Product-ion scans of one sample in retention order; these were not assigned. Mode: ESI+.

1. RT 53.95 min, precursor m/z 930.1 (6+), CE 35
1334.3,42.8
1329.2,24.1
1206.4,36.7
1205.4,100.0
1200.9,27.0
1161.7,33.4
1138.9,24.2
1129.3,33.8
1126.1,24.5
1114.7,35.6
1111.2,68.8
1101.6,45.0
1095.8,52.5
1094.8,41.8
1066.2,25.3
1047.8,53.5
1037.2,37.4
1028.5,65.0
1021.7,66.0
973.3,25.8
968.8,38.6
960.8,61.7
956.5,24.6
916.6,24.0
913.5,35.9
912.7,57.3
912.0,56.3
911.4,33.7
910.5,24.2
903.3,39.5
882.1,59.8
875.3,27.3
858.7,42.1
770.0,27.2
758.4,82.8
646.6,35.6

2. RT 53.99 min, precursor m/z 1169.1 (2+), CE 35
1869.2,20.0
1868.6,53.1
1824.0,47.6
1806.1,18.9
1740.5,76.6
1656.0,22.4
1509.1,18.6
1381.3,12.3
1380.5,96.1
1359.2,15.0
1285.5,14.9
1227.9,15.6
1196.7,72.1
1151.2,30.7
1149.7,19.0
1141.6,31.9
1140.9,28.3
1139.8,26.3
1139.2,21.1
1133.2,25.8
1098.7,11.3
1052.7,24.0
1028.8,33.3
1028.1,15.2
962.2,12.1
954.0,11.1
939.7,25.7
915.1,10.9
912.7,100.0
903.7,39.9
829.3,17.2
825.4,19.9
710.4,19.9
597.5,35.4
469.4,45.4
405.3,14.5

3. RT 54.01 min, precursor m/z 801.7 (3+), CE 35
1196.8,14.2
1145.3,7.7
1115.9,62.1
1115.2,100.0
1107.2,8.8
1106.5,8.4
1094.6,8.2
1042.2,9.9
1041.6,31.0
1033.1,10.2
968.7,8.9
968.0,49.6
959.4,15.0
939.6,27.8
904.7,12.6
903.9,21.3
878.1,13.8
849.4,11.3
789.7,10.3
786.6,19.8
784.1,23.7
783.1,14.6
781.3,9.8
772.2,10.5
758.7,11.3
755.4,13.6
742.1,8.5
733.2,10.6
724.6,8.7
723.9,18.5
710.6,10.2
668.0,7.9
604.3,8.2
597.5,17.4
548.0,15.9
469.3,28.4

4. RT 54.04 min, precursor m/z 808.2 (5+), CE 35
1241.9,11.1
1014.0,9.6
980.9,37.0
974.7,11.5
968.3,51.7
967.6,41.5
964.0,9.1
963.3,12.1
962.7,11.0
959.0,18.9
956.1,9.1
948.4,25.2
947.6,53.3
942.0,8.8
939.6,100.0
935.5,24.5
930.4,21.1
925.7,10.4
918.9,13.4
884.6,25.5
879.9,8.4
876.6,11.6
859.2,9.0
852.3,8.9
851.4,43.8
794.5,12.2
790.8,26.2
789.9,16.2
774.8,42.0
771.0,28.9
748.7,8.3
696.8,9.0
684.8,10.0
599.4,19.1
550.0,12.6
458.4,14.0

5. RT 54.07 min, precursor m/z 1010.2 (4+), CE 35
1491.9,100.0
1487.1,13.3
1470.4,14.3
1462.8,17.0
1427.8,20.9
1364.0,21.1
1363.2,22.9
1334.2,15.3
1298.2,58.0
1297.5,24.6
1286.9,14.7
1233.3,22.0
1193.8,16.7
1184.7,14.1
1179.1,25.8
1146.8,15.4
1145.3,33.0
1114.6,17.2
1103.1,13.8
1102.1,18.8
1098.5,14.1
1094.7,21.9
1051.0,20.6
982.9,15.4
979.7,12.5
978.1,17.4
968.2,21.0
952.6,16.7
948.0,31.6
944.6,15.1
943.5,72.0
934.9,14.5
894.5,15.0
873.0,32.3
845.6,16.3
759.5,22.0

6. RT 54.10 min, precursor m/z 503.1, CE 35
486.4,4.8
484.9,29.7
483.1,3.3
458.9,3.2
457.0,4.3
444.0,4.1
415.1,28.8
409.1,3.9
389.2,5.3
341.2,9.8
299.0,5.6
298.2,3.1
281.1,100.0
264.9,6.0
221.1,11.5

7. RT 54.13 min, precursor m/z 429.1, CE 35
411.2,7.3
410.4,4.1
358.5,10.5
341.1,100.0
318.9,6.5

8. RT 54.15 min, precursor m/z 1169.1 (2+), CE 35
1869.3,19.9
1868.5,39.9
1850.7,17.0
1824.0,32.2
1806.9,19.1
1702.5,16.6
1509.1,18.1
1438.9,24.9
1397.7,19.7
1390.5,21.4
1380.8,64.7
1378.5,47.1
1326.8,25.7
1309.9,37.7
1267.7,18.8
1196.5,22.1
1152.2,16.2
1150.6,42.5
1149.0,35.4
1141.3,64.4
1139.8,24.6
1128.8,41.2
1125.8,35.7
1125.0,22.4
1121.0,59.3
1087.4,38.0
1055.2,16.0
1019.6,32.8
939.8,56.1
912.6,100.0
912.0,19.3
803.9,35.9
597.6,16.0
565.4,18.9
548.6,19.8
469.5,28.1

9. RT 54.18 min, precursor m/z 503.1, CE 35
484.9,27.7
484.0,3.7
483.0,4.1
467.2,4.2
466.5,3.2
461.7,5.8
457.0,4.7
443.9,5.4
443.2,5.0
415.1,24.4
409.0,3.1
388.9,4.6
341.1,13.0
298.7,9.6
281.1,100.0
265.1,5.3
221.1,6.0

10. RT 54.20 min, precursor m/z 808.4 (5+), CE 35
981.0,45.9
969.4,9.1
968.5,59.0
967.9,62.5
963.9,13.0
958.9,11.0
948.0,100.0
941.8,16.4
939.7,85.5
936.1,14.4
935.2,9.3
930.8,10.4
926.3,8.1
925.4,27.7
920.5,14.3
918.9,15.6
889.5,12.1
885.0,12.5
851.7,26.0
790.3,13.6
789.7,7.3
789.1,10.3
788.0,10.8
774.5,39.8
768.0,7.9
767.1,9.5
761.6,8.9
757.3,9.5
748.9,8.4
711.3,10.4
694.0,7.5
600.0,10.1
599.3,9.2
577.2,8.6
550.0,12.9
535.9,10.2

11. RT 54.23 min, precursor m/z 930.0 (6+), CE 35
1296.8,30.3
1264.2,24.1
1218.5,23.3
1204.9,27.7
1203.8,29.3
1200.7,23.5
1198.8,49.1
1196.3,33.9
1182.4,28.8
1144.7,56.6
1072.8,26.9
1071.1,71.7
1067.1,25.0
1033.2,53.9
1031.0,25.2
999.0,81.5
992.3,38.6
988.3,35.7
968.3,100.0
962.4,28.0
955.1,28.3
943.7,38.9
918.4,61.7
915.3,42.2
912.7,40.2
911.9,76.8
906.9,29.0
900.7,30.1
883.0,50.0
870.7,33.2
868.3,23.6
866.3,27.4
858.4,56.3
850.2,30.7
840.2,47.2
758.7,63.8

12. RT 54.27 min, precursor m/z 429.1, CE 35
410.9,8.0
359.0,3.8
358.3,9.3
341.2,100.0
318.8,4.3

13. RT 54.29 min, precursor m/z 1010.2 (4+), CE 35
1492.4,66.4
1491.5,100.0
1482.4,45.5
1463.1,72.9
1427.5,47.3
1400.2,48.0
1363.4,54.9
1297.8,48.4
1292.2,31.7
1289.9,29.8
1252.6,29.0
1216.5,34.1
1202.8,27.9
1197.8,41.8
1179.0,44.5
1145.7,72.6
1139.3,40.2
1113.5,47.8
1102.5,68.9
1052.4,64.9
1044.8,58.0
995.6,37.4
975.2,34.7
974.1,39.0
968.1,60.9
952.6,45.0
947.8,41.4
945.8,32.0
944.6,35.3
943.6,89.2
939.7,54.2
926.0,37.6
872.7,81.3
851.3,67.5
759.4,34.3
557.6,28.4

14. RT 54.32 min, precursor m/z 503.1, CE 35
486.1,3.8
485.1,19.8
484.5,11.0
466.6,3.5
444.3,4.1
443.5,3.0
415.0,29.4
389.2,3.5
341.1,10.5
327.0,3.4
298.7,6.7
297.8,3.1
281.1,100.0
221.2,6.6

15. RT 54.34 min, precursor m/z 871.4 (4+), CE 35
1198.9,57.3
1198.1,100.0
1189.3,10.6
1149.5,23.2
1148.8,40.2
1141.5,9.2
1113.9,22.6
1105.1,10.9
1087.7,60.5
1079.3,13.1
1055.9,23.6
1006.0,9.7
971.8,11.6
956.9,13.7
955.1,12.7
940.6,17.8
893.8,23.2
853.7,29.9
852.7,38.2
833.3,8.6
814.7,10.3
812.0,16.2
799.2,75.1
790.5,17.8
775.3,11.1
766.2,9.8
760.3,9.8
757.1,28.0
736.0,9.5
729.5,24.4
728.5,16.2
632.5,10.3
594.6,10.0
593.6,9.4
544.4,85.5
540.7,8.4

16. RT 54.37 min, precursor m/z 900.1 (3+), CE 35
1594.1,21.0
1263.0,32.4
1262.2,86.4
1253.8,20.5
1252.9,30.9
1191.6,21.5
1190.7,23.7
1189.7,20.4
1189.0,27.3
1139.3,26.5
1122.0,26.6
1115.2,100.0
1071.5,20.9
1065.9,34.5
1059.0,26.8
1058.3,90.4
1040.8,44.2
1039.7,24.1
1001.3,68.5
988.6,22.7
925.3,23.0
884.6,43.2
882.2,46.0
881.4,78.2
864.4,24.5
859.7,46.3
853.6,33.8
829.2,53.9
820.8,22.5
779.3,40.6
764.2,30.4
746.8,31.4
698.1,21.8
582.7,40.8
469.4,85.0
454.8,28.1

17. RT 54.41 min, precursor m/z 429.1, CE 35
411.0,8.7
410.3,3.6
358.6,10.0
341.1,100.0
318.9,6.2

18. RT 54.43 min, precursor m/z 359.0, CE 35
358.7,9.1
342.2,4.7
341.0,100.0
340.2,18.6
338.9,3.2
327.0,8.5
323.2,3.4
318.1,6.2
316.2,3.4
314.4,3.3
302.1,3.7
299.1,3.8
288.0,4.2
287.0,3.1
271.1,7.3
270.0,20.8
269.0,13.4
267.9,4.7

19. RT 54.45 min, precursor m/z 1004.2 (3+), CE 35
1735.7,15.7
1701.1,21.7
1691.0,16.6
1368.6,38.8
1315.5,13.9
1312.4,26.3
1299.0,16.5
1276.8,51.4
1254.1,37.2
1212.7,30.9
1204.4,14.5
1202.9,17.1
1176.7,24.6
1132.1,14.3
1116.2,28.0
1115.5,47.9
1105.7,32.7
1080.4,100.0
986.0,53.8
967.6,26.4
942.6,18.9
940.2,18.3
914.7,15.4
852.5,21.9
835.0,19.7
808.8,15.8
801.6,29.5
792.5,15.7
763.4,21.0
746.4,16.1
730.6,16.7
721.0,17.4
588.5,22.8
562.3,17.8
459.5,26.5
458.8,14.7

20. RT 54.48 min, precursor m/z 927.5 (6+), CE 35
1296.9,18.2
1202.3,10.6
1201.3,100.0
1196.7,29.5
1188.2,13.2
1182.1,13.9
1176.5,9.7
1175.2,13.4
1157.8,38.3
1144.6,17.9
1138.4,17.3
1129.6,22.9
1110.9,21.1
1057.3,11.6
1053.6,9.8
1008.9,23.4
997.0,12.8
991.4,11.9
990.6,9.4
973.1,18.4
969.3,9.5
968.4,29.5
965.5,10.9
964.2,19.2
911.2,14.3
910.5,14.0
909.2,16.7
907.3,14.2
903.7,29.0
900.3,32.1
891.3,10.7
882.4,28.8
836.6,10.4
780.2,29.3
762.3,10.2
758.6,27.2

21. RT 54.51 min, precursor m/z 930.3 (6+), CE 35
1205.6,100.0
1201.7,32.3
1200.9,21.9
1196.6,27.8
1176.5,35.1
1161.6,34.5
1144.4,61.1
1138.7,46.4
1133.6,73.4
1111.0,43.4
1073.0,26.0
1018.3,22.4
998.9,80.4
969.1,25.7
964.4,60.7
961.2,70.2
943.7,30.3
918.0,27.0
915.3,21.5
913.1,33.8
912.0,28.5
908.1,35.2
907.0,58.7
903.8,50.7
898.1,27.8
888.4,27.4
884.0,23.9
882.7,40.7
871.2,29.8
858.6,29.6
854.1,41.1
826.7,28.5
759.6,27.4
758.6,51.5
703.8,25.9
590.3,42.0

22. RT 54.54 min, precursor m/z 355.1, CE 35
339.1,3.8
337.1,3.7
284.9,14.9
266.9,100.0

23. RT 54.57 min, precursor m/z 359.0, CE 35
358.8,6.5
343.0,4.9
342.1,4.6
341.1,100.0
340.3,21.4
339.3,3.8
331.0,4.4
327.1,10.7
322.5,3.7
318.1,8.6
302.1,3.1
300.1,3.8
298.9,6.4
289.1,3.5
287.2,7.6
271.1,7.4
269.9,26.1
269.0,17.8
268.0,9.6

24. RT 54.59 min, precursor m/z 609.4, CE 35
592.6,22.3
591.9,36.5
591.1,100.0
590.0,10.9
589.1,27.0
582.7,5.1
581.6,10.4
579.0,9.0
573.9,15.2
573.2,23.4
568.2,4.8
567.6,5.4
565.3,17.4
564.2,4.7
563.2,18.3
553.1,7.2
552.0,6.7
550.1,38.6
549.4,9.3
536.1,6.3
522.1,5.1
515.0,43.2
513.2,10.6
508.1,7.8
505.3,9.5
496.1,6.4
495.2,36.5
494.4,13.5
473.2,13.9
462.8,5.6
392.1,8.6
372.2,4.8
370.9,6.3
357.2,5.6
316.3,23.9
310.9,4.6

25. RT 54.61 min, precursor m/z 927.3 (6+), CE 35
1296.6,62.4
1201.5,86.0
1182.4,36.5
1179.0,37.6
1176.1,31.1
1158.1,68.0
1144.4,41.4
1138.4,43.0
1128.2,26.7
1121.9,30.5
1110.6,75.6
1055.1,48.3
1048.1,49.5
1029.6,26.6
1024.8,33.0
1009.3,55.3
1008.3,27.0
999.4,31.1
995.8,26.0
992.3,39.7
973.0,65.9
968.3,100.0
957.9,57.1
910.2,33.3
909.3,45.6
906.7,33.5
903.8,45.7
900.5,33.5
883.0,34.3
878.0,29.7
859.2,26.2
858.4,47.1
853.8,44.8
780.2,89.5
758.5,74.7
714.7,31.0

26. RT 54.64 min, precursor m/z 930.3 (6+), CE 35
1205.7,75.2
1200.8,36.1
1186.4,21.4
1183.8,38.4
1183.2,22.9
1181.9,22.2
1179.1,27.9
1161.8,64.0
1158.1,29.0
1144.8,32.7
1142.3,20.6
1138.4,51.1
1133.8,36.1
1110.7,36.1
1094.7,21.9
1054.1,36.6
1018.4,35.1
1009.2,42.3
1007.3,31.6
998.4,37.4
987.7,30.9
963.7,32.9
960.7,39.3
913.8,35.4
912.3,39.6
911.6,34.7
909.6,21.0
908.3,23.2
907.0,100.0
904.0,22.8
884.6,35.3
882.6,37.8
878.4,27.2
854.3,26.9
758.4,95.5
696.9,34.2

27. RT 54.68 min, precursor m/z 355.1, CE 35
339.1,4.6
337.1,4.9
285.0,11.2
267.0,100.0

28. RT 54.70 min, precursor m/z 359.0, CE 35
343.0,6.2
342.1,3.5
341.1,100.0
340.4,17.7
338.9,3.5
331.1,3.6
330.2,3.2
327.0,12.3
318.1,5.0
315.0,4.3
300.2,3.2
286.9,3.5
271.1,9.7
270.0,18.0
269.1,15.2
268.1,9.2

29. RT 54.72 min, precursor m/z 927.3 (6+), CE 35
1201.4,100.0
1197.1,26.5
1182.7,33.5
1179.9,39.0
1158.2,48.8
1157.5,48.0
1144.9,53.4
1138.9,55.6
1129.6,28.3
1111.2,18.9
1110.6,17.9
1056.9,18.6
1034.2,18.4
1028.5,18.8
1009.3,33.9
1008.6,21.4
977.6,20.1
973.1,34.1
971.6,19.3
968.6,28.8
964.3,19.3
957.8,28.6
911.3,18.8
910.2,22.1
909.2,42.3
906.6,23.2
903.8,28.8
896.7,18.8
883.3,20.0
875.4,16.7
858.8,34.1
845.5,17.8
837.0,31.4
780.9,21.3
780.1,57.4
758.4,40.9

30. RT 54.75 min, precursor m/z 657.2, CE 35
647.7,7.8
638.9,87.3
638.3,29.1
637.1,25.1
633.4,10.8
628.8,14.4
621.1,7.6
620.5,9.8
616.9,7.7
615.8,6.8
610.6,30.2
603.1,7.7
600.2,15.8
598.9,8.1
598.0,42.7
596.9,11.2
589.5,6.6
583.4,11.2
568.0,8.4
563.2,19.3
562.3,12.4
560.7,8.6
555.2,6.4
554.3,10.9
551.2,9.2
548.8,8.9
544.9,13.2
543.0,28.7
534.3,6.4
521.2,21.6
501.5,9.1
448.7,7.0
391.0,9.6
366.2,100.0
274.1,33.2
204.1,26.1

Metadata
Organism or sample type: Homo sapiens
Mass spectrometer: Thermo LTQ XL
Study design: In-gel proteomic characterization of pooled exercise-induced sweat to deepen coverage of the sweat protein content. Pooled sweat was separated on two SDS-PAGE gels with different loading (peptide-based vs protein-based), and gel slices were analysed.
Sample: treatment: exercise on treadmill; fraction: gel slice F; method: gel loaded with 2ug_Protein; material: sweat; chromatography: Reversed phase; Easy-Spray PepMap 50µm x 150µm, 100Å, 2µm
Project: The in-gel proteomic characterization of exercise-induced sweat - (part III)
Repository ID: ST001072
